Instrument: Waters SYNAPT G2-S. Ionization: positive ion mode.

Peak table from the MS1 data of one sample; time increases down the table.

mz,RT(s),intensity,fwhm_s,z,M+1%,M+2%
877.240,1087,4.3e2,14,-,-,-
603.053,1087,4.1e2,2,-,-,-
1132.289,1088,5.9e2,3,-,-,-
836.228,1088,4.9e2,4,-,-,-
951.270,1088,4.6e2,1,-,-,-
763.204,1088,4.5e2,4,-,-,-
836.217,1090,5.8e2,6,-,-,-
1100.296,1090,3.8e2,3,-,-,-
550.617,1090,6.4e2,6,-,-,-
607.046,1090,6.0e2,13,-,-,-
801.227,1090,5.3e2,3,-,-,-
910.242,1090,4.3e2,3,-,-,-
415.027,1090,3.9e2,3,-,-,-
688.182,1090,7.2e2,7,-,-,-
242.279,1090,5.2e2,17,-,-,-
802.229,1090,4.5e2,2,-,-,-
182.187,1090,4.2e2,3,-,-,-
800.238,1091,4.2e2,1,-,-,-
550.049,1091,4.1e2,1,-,-,-
336.048,1091,3.8e2,3,-,-,-
714.051,1091,4.1e2,4,-,-,-
876.248,1091,8.0e2,7,-,-,-
709.059,1091,3.8e2,3,-,-,-
133.029,1091,3.9e2,6,-,-,-
92.999,1091,3.8e2,10,-,-,-
104.998,1093,3.9e2,10,-,-,-
1171.326,1094,7.7e2,1,-,-,-
1099.286,1094,5.2e2,2,-,-,-
1194.069,1094,4.2e2,4,-,-,-
950.256,1094,8.4e2,4,-,-,-
1025.279,1094,5.6e2,2,-,-,-
658.051,1094,4.3e2,6,-,-,-
1131.299,1094,6.2e2,7,-,-,-
609.044,1094,3.8e2,8,-,-,-
1095.311,1097,7.3e2,3,-,-,-
836.214,1097,4.6e2,3,-,-,-
1194.060,1097,5.3e2,7,-,-,-
1098.305,1097,8.0e2,3,-,-,-
801.227,1097,5.6e2,2,-,-,-
459.465,1098,7.3e2,13,-,-,-
660.048,1098,4.5e2,7,-,-,-
113.004,1098,4.3e2,5,-,-,-
1024.266,1098,4.2e2,3,-,-,-
516.530,1098,3.8e2,3,-,-,-
1058.267,1100,6.9e2,7,-,-,-
711.053,1100,5.9e2,6,-,-,-
1172.328,1100,5.7e2,5,-,-,-
1099.293,1100,5.4e2,12,-,-,-
364.182,1100,3.8e2,1,-,-,-
442.050,1100,7.1e2,16,-,-,-
710.189,1100,4.6e2,5,-,-,-
715.052,1100,4.3e2,4,-,-,-
951.263,1100,6.1e2,2,-,-,-
876.254,1100,5.5e2,4,-,-,-
251.030,1101,3.9e2,7,-,-,-
800.225,1101,4.7e2,3,-,-,-
1025.287,1101,4.5e2,3,-,-,-
983.264,1102,8.3e2,3,-,-,-
182.187,1102,4.4e2,3,-,-,-
910.246,1102,4.4e2,2,-,-,-
801.234,1103,5.2e2,11,-,-,-
495.049,1103,4.4e2,5,-,-,-
1132.295,1103,6.0e2,4,-,-,-
801.225,1103,5.1e2,4,-,-,-
820.083,1103,4.5e2,3,-,-,-
258.274,1104,3.8e2,11,-,-,-
442.169,1104,3.8e2,5,-,-,-
1057.260,1104,6.7e2,2,-,-,-
1132.284,1104,5.4e2,10,-,-,-
340.043,1104,4.2e2,5,-,-,-
951.265,1104,5.9e2,1,-,-,-
336.096,1104,5.5e2,1,-,-,-
1192.063,1104,5.0e2,3,-,-,-
688.193,1104,7.3e2,2,-,-,-
1058.271,1105,6.4e2,7,-,-,-
1099.303,1105,5.6e2,1,-,-,-
391.045,1105,5.3e2,21,-,-,-
1024.292,1105,4.2e2,1,-,-,-
1025.277,1105,5.5e2,4,1,48,-
715.045,1105,5.1e2,17,-,-,-
240.228,1105,4.1e2,3,-,-,-
550.049,1105,4.7e2,1,-,-,-
800.229,1105,9.1e2,6,-,-,-
714.051,1107,4.9e2,5,-,-,-
877.244,1107,4.8e2,5,-,-,-
442.166,1108,4.3e2,5,-,-,-
1130.272,1108,3.8e2,5,1,105,-
835.231,1110,5.3e2,6,-,-,-
605.050,1110,8.6e2,8,-,-,-
951.263,1110,5.4e2,8,-,-,-
230.101,1111,6.1e2,7,-,-,-
1131.302,1111,5.1e2,7,-,-,-
285.328,1111,4.1e2,1,-,-,-
662.044,1111,3.7e2,3,-,-,-
1172.305,1111,5.7e2,4,-,-,-
442.055,1111,5.2e2,5,-,-,-
1058.281,1111,3.8e2,3,1,60,-
1059.268,1111,3.7e2,3,-,-,-
337.091,1111,5.1e2,4,-,-,-
985.253,1111,4.3e2,2,-,-,-
338.043,1111,7.2e2,13,-,-,-
1173.326,1111,4.8e2,2,-,-,-
1097.285,1113,6.5e2,2,-,-,-
113.003,1113,4.6e2,2,-,-,-
258.276,1113,4.5e2,2,-,-,-
951.258,1114,6.5e2,4,-,-,-
950.251,1114,5.5e2,3,-,-,-
230.244,1114,3.7e2,26,-,-,-
495.052,1114,6.5e2,9,-,-,-
609.044,1114,4.6e2,3,-,-,-
836.219,1114,6.2e2,2,-,-,-
713.055,1114,7.0e2,3,-,-,-
161.041,1114,6.6e2,3,-,-,-
876.235,1114,4.5e2,4,-,-,-
1198.057,1114,3.9e2,15,-,-,-
251.029,1114,3.7e2,8,-,-,-
1058.278,1115,6.1e2,2,-,-,-
763.199,1115,4.4e2,9,1,26,-
1128.273,1115,3.8e2,2,-,-,-
1133.287,1115,3.8e2,4,-,-,-
984.251,1116,8.1e2,4,-,-,-
1170.321,1116,8.9e2,3,-,-,-
459.466,1116,7.7e2,18,-,-,-
713.050,1116,7.3e2,17,-,-,-
614.166,1116,5.5e2,7,-,-,-
1196.058,1116,5.5e2,8,-,-,-
710.191,1116,5.4e2,2,-,-,-
1173.313,1116,4.9e2,14,-,-,-
450.038,1116,5.7e2,5,-,-,-
1192.067,1116,4.9e2,5,-,-,-
552.047,1117,4.3e2,4,-,-,-
554.045,1118,4.5e2,13,-,-,-
910.239,1118,7.5e2,6,-,-,-
603.053,1118,6.1e2,9,-,-,-
113.004,1118,4.4e2,7,-,-,-
251.030,1119,4.3e2,12,-,-,-
182.188,1119,4.1e2,2,-,-,-
242.280,1119,5.6e2,12,-,-,-
249.071,1119,4.5e2,3,-,-,-
800.233,1119,8.9e2,4,-,-,-
487.497,1119,6.5e2,5,-,-,-
395.040,1119,4.6e2,2,-,-,-
1059.277,1119,4.1e2,1,-,-,-
950.275,1120,6.3e2,2,1,73,-
877.254,1120,3.8e2,2,-,-,-
1097.283,1120,4.9e2,1,-,-,-
1173.326,1120,4.3e2,2,-,-,-
362.362,1121,4.1e2,2,-,-,-
281.044,1121,4.0e2,2,-,-,-
503.040,1121,9.0e2,10,-,-,-
710.192,1121,5.4e2,5,-,-,-
1058.273,1121,7.4e2,9,-,-,-
1130.276,1121,5.6e2,8,-,-,-
119.014,1121,4.9e2,7,-,-,-
984.255,1122,7.2e2,15,-,-,-
1055.265,1122,8.5e2,4,-,-,-
340.040,1124,4.5e2,15,-,-,-
1098.283,1125,4.5e2,4,-,-,-
92.999,1125,5.8e2,6,-,-,-
539.152,1125,4.3e2,7,1,37,-
349.107,1125,3.9e2,4,-,-,-
1169.321,1126,7.9e2,5,-,-,-
1196.063,1126,6.1e2,5,-,-,-
877.245,1126,5.3e2,6,-,-,-
715.047,1126,4.9e2,22,-,-,-
711.053,1126,5.2e2,6,-,-,-
550.050,1126,3.9e2,7,-,-,-
1173.305,1128,3.7e2,3,-,-,-
161.041,1129,6.8e2,9,-,-,-
393.042,1129,5.8e2,5,-,-,-
982.267,1129,8.2e2,4,-,-,-
951.262,1129,7.8e2,7,1,32,-
713.050,1129,6.8e2,5,-,-,-
554.046,1130,3.8e2,5,-,-,-
876.235,1130,5.2e2,7,1,85,-
503.097,1130,3.7e2,3,-,-,-
1098.297,1131,8.9e2,10,-,-,-
1192.069,1131,5.5e2,9,-,-,-
538.157,1131,5.0e2,4,-,-,-
1194.066,1131,5.9e2,3,-,-,-
1128.275,1131,4.1e2,4,-,-,-
836.222,1131,6.5e2,6,-,-,-
800.232,1132,7.4e2,13,-,-,-
337.088,1132,4.7e2,6,-,-,-
984.266,1132,3.7e2,3,-,-,-
113.003,1132,5.5e2,4,-,-,-
711.060,1132,4.4e2,2,-,-,-
710.192,1132,4.5e2,4,1,41,-
554.041,1132,4.2e2,2,-,-,-
552.049,1133,4.9e2,7,-,-,-
688.176,1134,3.7e2,4,-,-,-
1058.271,1134,6.9e2,11,-,-,-
258.274,1134,5.9e2,2,-,-,-
662.048,1134,3.9e2,8,-,-,-
487.496,1134,6.7e2,3,-,-,-
1173.307,1134,5.1e2,4,-,-,-
1057.258,1134,4.4e2,3,-,-,-
950.280,1134,4.3e2,1,-,-,-
349.107,1134,3.8e2,2,-,-,-
801.230,1135,7.8e2,8,-,-,-
